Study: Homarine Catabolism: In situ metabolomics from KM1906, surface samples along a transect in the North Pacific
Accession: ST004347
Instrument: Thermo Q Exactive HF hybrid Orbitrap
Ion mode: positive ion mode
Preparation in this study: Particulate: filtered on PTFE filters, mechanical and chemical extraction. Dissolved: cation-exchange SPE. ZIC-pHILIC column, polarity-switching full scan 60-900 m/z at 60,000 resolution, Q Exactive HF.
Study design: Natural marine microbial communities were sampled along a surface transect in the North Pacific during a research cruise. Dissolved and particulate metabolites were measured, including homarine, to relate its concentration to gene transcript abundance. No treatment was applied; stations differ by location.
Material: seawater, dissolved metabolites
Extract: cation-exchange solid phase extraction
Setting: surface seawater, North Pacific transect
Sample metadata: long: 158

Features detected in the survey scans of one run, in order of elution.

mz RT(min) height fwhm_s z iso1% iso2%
106.066 6.85 1.7e4 43 - - -
136.062 6.85 1.7e4 41 - - -
198.113 6.85 1.6e4 27 - - -
265.026 6.87 1.9e4 19 - - -
140.959 6.87 1.7e4 6 - - -
115.087 6.87 1.6e4 37 - - -
213.160 6.88 2.5e4 46 - - -
230.065 6.88 1.6e4 8 - - -
703.136 6.88 1.5e4 12 - - -
492.049 6.90 7.3e4 19 - - -
330.959 6.90 2.3e4 22 - - -
216.067 6.90 2.3e4 60 - - -
100.040 6.90 2.1e4 25 - - -
214.984 6.90 1.7e4 9 - - -
168.066 6.90 1.5e4 12 - - -
515.125 6.91 2.8e4 20 - - -
425.009 6.91 2.4e4 16 - - -
470.067 6.91 2.0e4 18 - - -
179.064 6.91 1.9e4 12 - - -
174.113 6.91 1.7e4 18 - - -
601.899 6.91 1.5e4 15 - - -
154.050 6.93 2.7e4 30 - - -
202.017 6.93 2.2e4 14 - - -
160.097 6.93 1.9e4 15 - - -
310.083 6.93 1.9e4 10 - - -
446.991 6.94 5.1e4 18 1 35 -
326.057 6.94 2.6e4 25 - - -
226.211 6.94 2.3e4 38 - - -
77.073 6.94 1.8e4 26 - - -
120.093 6.96 7.1e4 8 - - -
550.055 6.96 2.5e4 7 - - -
63.064 6.96 2.0e4 27 - - -
196.081 6.96 1.5e4 33 - - -
121.040 6.96 1.5e4 29 - - -
158.081 6.97 2.3e4 21 - - -
262.144 6.97 1.8e4 10 - - -
382.131 6.97 1.7e4 10 - - -
151.144 6.99 5.4e4 17 - - -
261.955 6.99 3.1e4 27 - - -
265.177 6.99 2.9e4 43 - - -
162.113 6.99 2.8e4 27 - - -
109.077 6.99 2.2e4 17 - - -
144.066 6.99 1.9e4 48 - - -
244.118 6.99 1.8e4 18 - - -
157.170 6.99 1.7e4 17 - - -
117.103 7.00 2.9e4 39 - - -
104.108 7.00 2.1e4 62 - - -
99.038 7.00 1.8e4 15 - - -
156.102 7.02 1.9e4 7 - - -
160.023 7.02 1.8e4 50 - - -
155.107 7.02 1.6e4 9 - - -
118.080 7.04 6.4e4 25 - - -
117.074 7.04 2.1e4 21 - - -
354.994 7.04 2.0e4 68 - - -
180.102 7.04 1.9e4 29 - - -
137.108 7.04 1.7e4 10 - - -
223.999 7.04 1.6e4 10 - - -
249.185 7.04 1.5e4 12 - - -
216.143 7.05 3.1e4 15 - - -
183.169 7.05 1.6e4 6 - - -
171.186 7.05 1.6e4 33 - - -
691.965 7.05 1.5e4 8 - - -
351.946 7.07 2.8e4 31 - - -
107.086 7.07 2.1e4 12 - - -
119.992 7.07 2.0e4 4 - - -
99.025 7.08 2.3e4 11 - - -
356.280 7.08 2.0e4 8 - - -
124.099 7.08 1.9e4 5 - - -
116.045 7.08 1.9e4 14 - - -
340.349 7.08 1.5e4 14 - - -
67.030 7.08 1.5e4 7 - - -
285.974 7.10 6.5e4 31 - - -
209.154 7.10 1.7e4 10 - - -
145.097 7.10 1.6e4 27 - - -
288.011 7.11 3.2e4 26 - - -
123.117 7.11 2.4e4 36 - - -
162.106 7.11 2.1e4 18 - - -
176.093 7.11 2.0e4 32 - - -
105.034 7.11 2.0e4 17 - - -
239.129 7.11 1.9e4 14 - - -
157.097 7.13 3.7e4 32 - - -
199.127 7.13 3.2e4 19 - - -
103.051 7.13 2.2e4 21 - - -
180.045 7.13 1.7e4 21 - - -
126.092 7.14 2.1e4 29 - - -
261.144 7.14 2.0e4 6 - - -
128.107 7.14 1.9e4 70 - - -
169.123 7.14 1.8e4 29 - - -
113.071 7.14 1.6e4 5 - - -
181.140 7.16 2.0e4 5 - - -
218.212 7.16 1.9e4 7 - - -
114.105 7.16 1.7e4 10 - - -
126.066 7.17 2.3e4 23 - - -
167.107 7.17 2.3e4 17 - - -
416.374 7.17 2.2e4 43 - - -
152.071 7.19 3.8e4 20 - - -
357.099 7.19 2.9e4 38 - - -
179.064 7.19 2.5e4 6 - - -
98.091 7.19 2.5e4 38 - - -
262.144 7.19 2.3e4 4 - - -
